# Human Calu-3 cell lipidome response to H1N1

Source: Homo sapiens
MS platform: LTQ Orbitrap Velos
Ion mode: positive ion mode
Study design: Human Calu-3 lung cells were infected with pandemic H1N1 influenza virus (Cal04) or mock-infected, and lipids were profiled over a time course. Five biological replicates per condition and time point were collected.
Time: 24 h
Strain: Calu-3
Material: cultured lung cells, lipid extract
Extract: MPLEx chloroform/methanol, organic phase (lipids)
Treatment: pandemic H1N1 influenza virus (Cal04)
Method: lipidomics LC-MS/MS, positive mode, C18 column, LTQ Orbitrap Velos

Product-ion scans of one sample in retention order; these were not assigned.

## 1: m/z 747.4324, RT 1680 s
strong (>30%): 183.9803
medium (5-30%): 729.4874

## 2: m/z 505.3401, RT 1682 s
strong (>30%): 487.5105 488.4603 496.8906
medium (5-30%): 402.0508 420.0737 420.8253 423.5146 443.0043 445.1806 447.6657 459.0870 461.3475 462.1605 469.2921 475.3751 477.5459 489.1605 497.5027

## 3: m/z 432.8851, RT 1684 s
strong (>30%): 320.8716 322.8741
medium (5-30%): 208.9327 210.8719 318.9684 415.3005

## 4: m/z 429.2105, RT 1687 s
strong (>30%): 98.9842 429.2097
medium (5-30%): 208.9528 317.0848 359.0279
weak (<5%): 149.0445 318.9212 341.0172 361.9617 370.9627 371.9573

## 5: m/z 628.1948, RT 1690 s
strong (>30%): 341.2653 342.2798 513.4648 542.9614 569.7339 610.4193 611.4337
medium (5-30%): 269.2962 386.6865 415.2016 539.2593 554.7126 565.4119 568.3589 582.6490 584.0778 596.2801 609.2746

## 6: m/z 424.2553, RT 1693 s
strong (>30%): 406.3158 407.2344
medium (5-30%): 230.2154 364.0755 365.0097 366.1294
weak (<5%): 252.0245 292.1331 348.3503

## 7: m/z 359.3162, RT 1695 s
strong (>30%): 341.3194

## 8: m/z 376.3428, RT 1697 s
strong (>30%): 244.0755 249.2902 288.1088 316.3403 317.2493 320.1317 332.0859 358.3710 366.9055
medium (5-30%): 100.1341 151.1967 237.1816 310.3744 315.2717 318.0933 320.9264 331.1065 359.1146

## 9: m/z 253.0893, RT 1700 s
strong (>30%): 193.0580 195.0736 210.9982 235.1330
medium (5-30%): 59.0870 151.0899 169.0588 175.0067 177.0894 197.1972 207.1906 217.2357 236.1156
weak (<5%): 111.1015 137.0956 179.2191

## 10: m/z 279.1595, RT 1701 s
strong (>30%): 205.0875 243.3064 261.2088
medium (5-30%): 124.9985 141.1842 163.1395 165.0287 167.1009 183.0912 193.1541 211.0114 215.2071 219.1696 221.2403 223.2303 233.2629 247.1627 262.2912

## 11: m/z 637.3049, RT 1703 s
strong (>30%): 525.1789 581.2414
medium (5-30%): 337.0231 393.0854 469.1170 637.3029

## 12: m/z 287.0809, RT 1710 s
strong (>30%): 177.0381 269.1732
medium (5-30%): 213.1182 227.1501 229.2595 246.1479 270.3188

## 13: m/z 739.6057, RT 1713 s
strong (>30%): 455.1864 641.6373 679.6731 681.6827 695.1182 721.6892
medium (5-30%): 370.2431 565.7174 620.8986 654.1963 666.3020 680.6609 696.2043 703.5950 711.4813 721.0627 722.6316 730.5620

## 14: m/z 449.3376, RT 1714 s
strong (>30%): 393.0764 431.2946
medium (5-30%): 193.0261 243.0630 337.3044 347.0854 363.8582 364.8520 389.1243 391.2101 405.0980 408.0167 419.1611 432.2928 440.5239
weak (<5%): 242.1000 371.2826 433.1754

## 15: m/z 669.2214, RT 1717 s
strong (>30%): 650.6270 651.4878
medium (5-30%): 283.2976 311.3588 329.1684 481.0600 484.7323 571.5053 583.9319 587.5908 591.3258 608.9639 609.7227 610.6195 613.3618 625.1093 626.8987 652.3626

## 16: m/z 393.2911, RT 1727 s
strong (>30%): 263.1815 375.2383
medium (5-30%): 105.0489 151.0369 155.1046 235.0734 251.1963 261.2327 280.1873 281.1672 290.3380 294.9746 333.1721 336.9492 349.0239 357.2688 365.9225 376.2247

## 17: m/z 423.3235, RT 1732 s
strong (>30%): 405.2683
medium (5-30%): 311.2296 348.9929 363.1598 365.1997 367.2595 379.6777 387.2989 406.4135 414.7838
weak (<5%): 307.3058 381.1981 388.0708

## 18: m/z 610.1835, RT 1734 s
strong (>30%): 149.0446 221.0839 281.0506 285.0092 299.0612 355.0696
medium (5-30%): 167.0550 225.0428 239.0946 266.9984 283.2615 344.9764 400.9832 415.0356 418.9951

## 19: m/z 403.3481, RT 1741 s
strong (>30%): 366.3318 367.3297 384.3266 385.3236
medium (5-30%): 272.2966 357.2964 365.4058 383.4091
weak (<5%): 175.1244 176.1456

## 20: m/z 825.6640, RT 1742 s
strong (>30%): 423.3268 424.3315 425.3369
medium (5-30%): 727.6958 761.6755 765.6144 766.7687 807.4695 808.4407
weak (<5%): 740.8724

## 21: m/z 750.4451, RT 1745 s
strong (>30%): 750.4449
medium (5-30%): 184.0729 219.1739 314.1107 370.1734 532.2769
weak (<5%): 152.0064 185.0766 185.0934 241.1559 588.3406

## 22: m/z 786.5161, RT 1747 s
strong (>30%): 183.9953 768.6526
medium (5-30%): 487.5077 503.2839 530.2376 601.5792 726.5613 755.8870 764.3729 771.3440 777.0682
weak (<5%): 311.3542 569.2947

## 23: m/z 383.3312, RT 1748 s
strong (>30%): 383.3333
medium (5-30%): 323.2619 365.4144
weak (<5%): 111.1526 171.1126 225.1581 229.2145 265.1645 285.1665 287.1046 298.1628 317.0113 324.2093 325.3026 327.0840 339.2650 339.9478 341.3170

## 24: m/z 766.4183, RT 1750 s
strong (>30%): 184.0728 668.4730
medium (5-30%): 255.0601 299.1813 327.1749 328.1771
weak (<5%): 133.0850 406.8074 464.6870 634.4692

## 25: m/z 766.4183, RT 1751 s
strong (>30%): 668.4895 749.3427
medium (5-30%): 183.9794 335.2185 548.2822 625.5923 681.1382 706.3787 707.4529 708.5557 730.1090 748.1492
weak (<5%): 455.1814 715.1289

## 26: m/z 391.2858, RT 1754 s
strong (>30%): 113.0863 148.9414 233.0262 261.0602 279.1157
medium (5-30%): 141.1237 166.9728 247.1492 289.0578
weak (<5%): 251.1667

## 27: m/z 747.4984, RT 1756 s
strong (>30%): 184.0430 747.5018
medium (5-30%): 185.0520 219.1584 220.1796 662.2867 674.3943 729.3209 730.5245
weak (<5%): 688.5605 703.5546

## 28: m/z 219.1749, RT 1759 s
strong (>30%): 201.0726
medium (5-30%): 117.1406 145.0695 157.1286 163.1320 164.8402 177.0961 187.9707 191.1392 201.8297
weak (<5%): 89.0712 133.0334 140.9409 175.1154

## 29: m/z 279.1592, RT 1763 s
strong (>30%): 149.0887 205.0471 243.1589 261.2417
medium (5-30%): 167.1635 218.9765 223.2126 233.2856 237.0587
weak (<5%): 141.1355 197.2165 203.0873 221.2228 237.9662

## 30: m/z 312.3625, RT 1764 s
strong (>30%): 312.3619
weak (<5%): 95.0855 96.0888 109.1012 240.2402 253.8898 256.2632

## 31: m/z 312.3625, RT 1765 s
strong (>30%): 312.3650
medium (5-30%): 239.2784 240.2188 294.2845
weak (<5%): 81.0533 97.1262 137.1274 165.1232 221.1978 222.2836 238.2791 253.2632 257.2476 258.3173 266.9927 276.1980 284.3471 295.2863

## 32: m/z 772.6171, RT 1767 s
strong (>30%): 755.6434
medium (5-30%): 184.0651

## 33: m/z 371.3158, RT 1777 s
strong (>30%): 259.1514 355.0996
medium (5-30%): 129.1072 147.0282 194.9889 241.0872 328.9868 353.2770

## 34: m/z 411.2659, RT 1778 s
strong (>30%): 355.1798
medium (5-30%): 216.9741 329.2560 369.1297 393.2907

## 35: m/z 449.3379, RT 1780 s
strong (>30%): 389.2609 431.3449
medium (5-30%): 243.0422 291.1704 309.3578 318.2287 337.1941 364.3422 375.3447 391.2859 393.2567 403.1835 405.1751 406.7311 413.3728 414.3597 421.3880 432.3779

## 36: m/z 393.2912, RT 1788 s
strong (>30%): 149.0232 150.0265 151.0278
medium (5-30%): 217.0172
weak (<5%): 167.0340 168.0368

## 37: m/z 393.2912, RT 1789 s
strong (>30%): 113.0571 148.9466 149.9633 150.9729 280.0985 281.0960
medium (5-30%): 114.1199 167.0591 168.0779 169.0625 260.9223 262.0746 263.1825 279.1349 375.3047
weak (<5%): 115.1449

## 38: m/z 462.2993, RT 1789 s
strong (>30%): 137.0009 162.0087 178.0273 179.0350
medium (5-30%): 120.9820 138.9927 163.0039

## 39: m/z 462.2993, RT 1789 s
strong (>30%): 161.9821 177.9960
medium (5-30%): 136.9567 179.0120

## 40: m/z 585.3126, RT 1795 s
strong (>30%): 195.0056 567.4996
medium (5-30%): 300.9660 311.2880 371.2631 372.2885 413.3247 461.3977 497.3582 509.1413 511.1793 525.3727 527.4147 541.6345 566.7360 568.5255 576.6902
weak (<5%): 526.4926

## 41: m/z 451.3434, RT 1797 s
strong (>30%): 391.3093 433.3461
medium (5-30%): 174.1367 244.9809 277.0414 355.4037 363.0502 392.2511 393.3413 395.1714 406.4099 415.4691 419.5021 420.3633 423.3871 434.4157 435.4480 442.2278

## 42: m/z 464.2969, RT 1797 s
strong (>30%): 138.9990 164.0067 165.0019 180.0254 181.0332
medium (5-30%): 122.9801 140.9908 162.0087
weak (<5%): 123.9755 150.9863 178.0273

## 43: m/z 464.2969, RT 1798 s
strong (>30%): 163.9104 179.9420
medium (5-30%): 138.8982 178.0918 179.0195 180.9866
weak (<5%): 406.1280

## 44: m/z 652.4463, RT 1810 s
strong (>30%): 369.1802
medium (5-30%): 184.9431 199.0286 226.9943 241.0278 255.0470 269.1241 284.1711 367.1913 368.2059 506.4744 594.4395 634.3909 635.3925 643.1730
weak (<5%): 283.2237 311.1730 649.1671

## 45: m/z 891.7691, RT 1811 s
strong (>30%): 607.5544 804.5491 832.6847 833.5544 873.5626 874.5903
medium (5-30%): 491.3269 507.4360 547.4659 635.5864 669.8358 670.7404 798.9921 805.6598 832.0315 847.5073 849.0292 870.9987

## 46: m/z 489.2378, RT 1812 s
strong (>30%): 487.2461
medium (5-30%): 369.1639 400.9943 458.2578 470.3294 471.2901 472.4571 485.1702 486.2818
weak (<5%): 431.3282 445.5135 480.8997

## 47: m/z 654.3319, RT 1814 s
strong (>30%): 371.1802
medium (5-30%): 186.9612 200.9763 264.2678 370.1864

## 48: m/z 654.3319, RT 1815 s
strong (>30%): 371.1215 474.5190 635.6155
medium (5-30%): 200.8276 228.9787 243.0028 257.1678 264.2368 285.0806 298.9492 369.2270 370.3368 387.0738 598.3049 618.3740 632.0908 636.4272 637.2090

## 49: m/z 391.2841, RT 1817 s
strong (>30%): 113.0423 148.9643 261.0334 279.0993
medium (5-30%): 71.0838 166.9849

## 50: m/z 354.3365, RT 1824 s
strong (>30%): 103.0084 175.0553 267.0480 309.9316 336.3620 337.2293
medium (5-30%): 123.0633 226.2734 282.2121 296.2032 304.2504 318.9801
weak (<5%): 211.1674 234.2242 266.1997 295.2328 311.1565 339.0495

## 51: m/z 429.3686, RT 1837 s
strong (>30%): 98.9842
medium (5-30%): 149.0446 208.9526 341.0173 359.0279 361.9610
weak (<5%): 370.9628 371.9579

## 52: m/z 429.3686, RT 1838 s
strong (>30%): 318.9506
medium (5-30%): 208.9475 341.0250 370.9478
weak (<5%): 297.2748 402.1199

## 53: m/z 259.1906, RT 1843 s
strong (>30%): 146.9248 241.1682
medium (5-30%): 105.1404 129.0594 174.2031 186.0079 187.0527 191.1515 201.0541 203.1370 213.0709 224.2273 231.1361
weak (<5%): 113.1325 173.1109 216.1076 235.8694

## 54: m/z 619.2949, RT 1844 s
strong (>30%): 563.2460 589.3164
medium (5-30%): 361.1121 417.2023 507.1779
weak (<5%): 533.2368

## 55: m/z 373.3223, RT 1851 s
strong (>30%): 260.1861 261.1500
medium (5-30%): 129.0464 130.0509 130.9903 147.0800 148.0579 149.0008 187.1206 227.2001 241.0336 242.1308 243.1741 259.1383 315.1904 355.3641 356.3054 357.1899

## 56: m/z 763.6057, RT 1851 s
strong (>30%): 184.0728 665.4561
medium (5-30%): 185.0764 186.0767
weak (<5%): 270.1399 305.7822 345.3361 546.2371 563.7568 682.5629

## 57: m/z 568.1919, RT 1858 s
strong (>30%): 371.0872 519.1630
medium (5-30%): 549.6301 550.5319 551.5280
weak (<5%): 507.8488 559.9872

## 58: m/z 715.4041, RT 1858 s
strong (>30%): 603.2771 659.3397 715.4023
medium (5-30%): 547.2151

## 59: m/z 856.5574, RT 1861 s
strong (>30%): 184.0997 769.6383 771.5834 838.4777
medium (5-30%): 572.2352 574.5147 588.7156 618.2693 637.3515 638.4606 673.5411 709.1211 715.5533 727.7767 770.3634 796.6274 797.7229 839.5699

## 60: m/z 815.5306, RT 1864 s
strong (>30%): 184.0360 505.2609 717.5002 797.7229
medium (5-30%): 219.2268 339.4138 431.2239 436.2652 630.5304 697.5587 716.3810 755.4545 756.3927 757.4696 769.6270 770.6483 798.4812 805.2925
